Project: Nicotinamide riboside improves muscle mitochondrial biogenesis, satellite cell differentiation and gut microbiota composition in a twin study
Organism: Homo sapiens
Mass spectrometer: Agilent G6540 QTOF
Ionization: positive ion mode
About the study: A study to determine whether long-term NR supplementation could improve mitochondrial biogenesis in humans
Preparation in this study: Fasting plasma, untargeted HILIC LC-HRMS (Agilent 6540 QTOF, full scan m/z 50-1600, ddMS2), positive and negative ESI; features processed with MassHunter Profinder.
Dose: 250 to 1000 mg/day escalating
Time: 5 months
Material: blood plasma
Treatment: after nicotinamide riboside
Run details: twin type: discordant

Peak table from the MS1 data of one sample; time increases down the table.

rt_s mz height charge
526 132.102 1.0e3 -
526 123.082 9.9e2 -
526 336.327 7.5e2 -
526 199.134 6.6e2 -
526 136.931 4.9e2 -
526 124.039 4.5e2 -
526 279.162 4.3e2 -
527 708.509 6.1e2 -
527 538.538 5.0e2 -
527 147.054 3.8e2 -
527 123.055 4.2e2 -
528 184.985 5.3e2 -
529 358.368 4.7e2 -
529 271.918 3.9e2 -
529 276.196 1.0e3 -
529 225.130 6.5e2 -
529 211.002 5.2e2 -
530 356.079 4.0e2 -
530 208.133 7.4e2 -
530 336.320 6.1e2 -
530 181.170 4.2e2 -
532 218.985 8.6e2 -
532 255.944 7.2e2 -
532 218.982 7.0e2 -
533 308.294 6.3e2 -
533 395.357 4.2e2 -
534 103.050 6.2e2 -
534 203.064 5.5e2 -
534 435.322 9.9e2 -
535 149.023 8.9e2 -
536 208.134 8.6e2 -
537 428.340 4.9e2 -
537 316.321 4.4e2 -
537 924.011 4.9e2 -
537 239.081 3.9e2 -
538 366.371 3.8e2 -
538 358.094 3.8e2 -
539 133.075 4.2e2 -
540 227.172 6.5e2 -
540 679.510 4.3e2 -
540 152.947 4.1e2 -
540 658.508 4.1e2 -
540 124.039 4.1e2 -
540 312.362 7.2e2 -
540 424.363 6.8e2 -
540 428.335 5.4e2 -
541 336.319 5.5e2 -
541 273.253 4.7e2 -
541 527.434 4.4e2 -
541 139.049 4.4e2 -
541 395.354 3.9e2 -
541 325.203 3.8e2 -
541 482.401 1.1e3 -
542 372.347 3.8e2 -
543 284.296 6.7e2 -
543 137.071 6.7e2 -
543 556.437 4.5e2 -
545 195.185 6.8e2 -
545 112.039 6.8e2 -
546 195.148 4.1e2 -
547 212.145 6.2e2 -
547 408.368 6.0e2 -
548 266.222 7.6e2 -
548 111.056 6.4e2 -
548 336.324 6.3e2 -
549 384.402 7.7e2 -
549 147.056 3.9e2 -
549 225.131 7.3e2 -
549 243.288 6.3e2 -
549 527.433 5.0e2 -
549 125.071 4.4e2 -
551 193.973 5.4e2 -
551 239.149 5.2e2 -
551 114.066 4.5e2 -
552 512.414 5.3e2 -
552 308.294 4.3e2 -
552 208.135 7.8e2 -
553 675.676 5.1e2 -
553 428.335 5.0e2 -
554 195.186 4.0e2 -
555 218.983 6.8e2 -
555 199.132 5.6e2 -
556 316.321 5.9e2 -
556 483.409 4.4e2 -
556 138.056 4.0e2 -
556 137.071 5.5e2 -
556 84.959 5.4e2 -
556 143.118 4.8e2 -
557 614.485 5.6e2 -
557 288.288 7.3e2 -
557 211.001 5.1e2 -
557 242.220 4.1e2 -
558 239.082 4.9e2 -
559 325.201 5.0e2 -
559 166.121 4.7e2 -
559 229.199 4.6e2 -
559 226.155 4.1e2 -
559 311.185 4.1e2 -
560 227.176 5.4e2 -
560 708.510 6.7e2 -
561 350.329 7.0e2 -
561 512.415 5.3e2 -
561 203.064 5.2e2 -
561 556.442 5.0e2 -
561 214.254 4.2e2 -
562 340.351 4.6e2 -
562 369.385 4.2e2 -
562 394.352 8.1e2 -
562 244.190 8.0e2 -
562 336.322 6.3e2 -
562 111.055 4.5e2 -
563 570.457 7.6e2 -
563 172.956 6.0e2 -
563 275.934 4.6e2 -
563 339.904 3.8e2 -
563 199.144 4.9e2 -
564 279.159 7.0e2 -
565 428.338 5.6e2 -
565 226.181 5.5e2 -
565 112.039 4.8e2 -
567 439.381 4.6e2 -
568 222.113 1.4e3 -
568 350.326 7.2e2 -
569 136.112 9.0e2 -
569 369.383 4.4e2 -
570 111.055 6.3e2 -
571 452.394 7.0e2 -
571 235.093 6.5e2 -
571 90.935 6.4e2 -
571 316.321 4.4e2 -
571 538.536 3.8e2 -
572 199.130 6.7e2 -
572 496.420 4.2e2 -
572 143.117 4.0e2 -
573 237.232 6.5e2 -
573 157.170 4.6e2 -
573 556.442 4.3e2 -
573 123.055 3.9e2 -
574 162.125 4.9e2 -
574 226.177 3.8e2 -
575 384.403 7.0e2 -
575 103.049 5.1e2 -
575 243.289 5.0e2 -
576 393.290 4.3e2 -
576 312.361 4.0e2 -
576 272.232 5.1e2 -
576 565.568 4.7e2 -
576 239.083 4.5e2 -
577 139.049 4.2e2 -
577 146.081 3.8e2 -
578 675.675 5.2e2 -
578 208.133 7.1e2 -
578 584.476 4.0e2 -
580 123.085 7.7e2 -
580 129.102 5.5e2 -
581 408.368 6.2e2 -
581 289.292 4.2e2 -
582 350.324 6.9e2 -
582 162.126 3.9e2 -
582 312.366 3.9e2 -
582 157.135 4.5e2 -
583 182.985 1.3e3 -
583 111.055 6.3e2 -
583 239.149 5.7e2 -
583 145.985 4.8e2 -
584 141.959 1.0e3 -
584 322.287 5.2e2 -
584 614.483 3.9e2 -
585 227.172 5.3e2 -
585 325.201 4.7e2 -
585 291.903 4.1e2 -
585 452.399 4.5e2 -
587 336.325 7.6e2 -
587 340.351 4.0e2 -
588 435.322 1.3e3 -
589 123.055 5.1e2 -
589 226.162 6.3e2 -
589 243.288 4.5e2 -
590 251.184 5.4e2 -
590 358.369 5.6e2 -
591 208.133 6.6e2 -
591 151.034 4.8e2 -
591 223.117 4.1e2 -
592 350.321 4.9e2 -
592 336.324 5.1e2 -
593 279.157 4.3e2 -
593 316.322 3.9e2 -
593 452.391 5.9e2 -
593 708.511 5.6e2 -
594 424.361 5.1e2 -
594 364.341 4.1e2 -
595 111.055 6.0e2 -
595 237.232 5.7e2 -
595 162.127 4.5e2 -
596 428.337 4.4e2 -
596 369.384 5.1e2 -
596 123.086 4.4e2 -
597 380.338 4.1e2 -
597 393.288 4.1e2 -
598 288.290 1.2e3 -
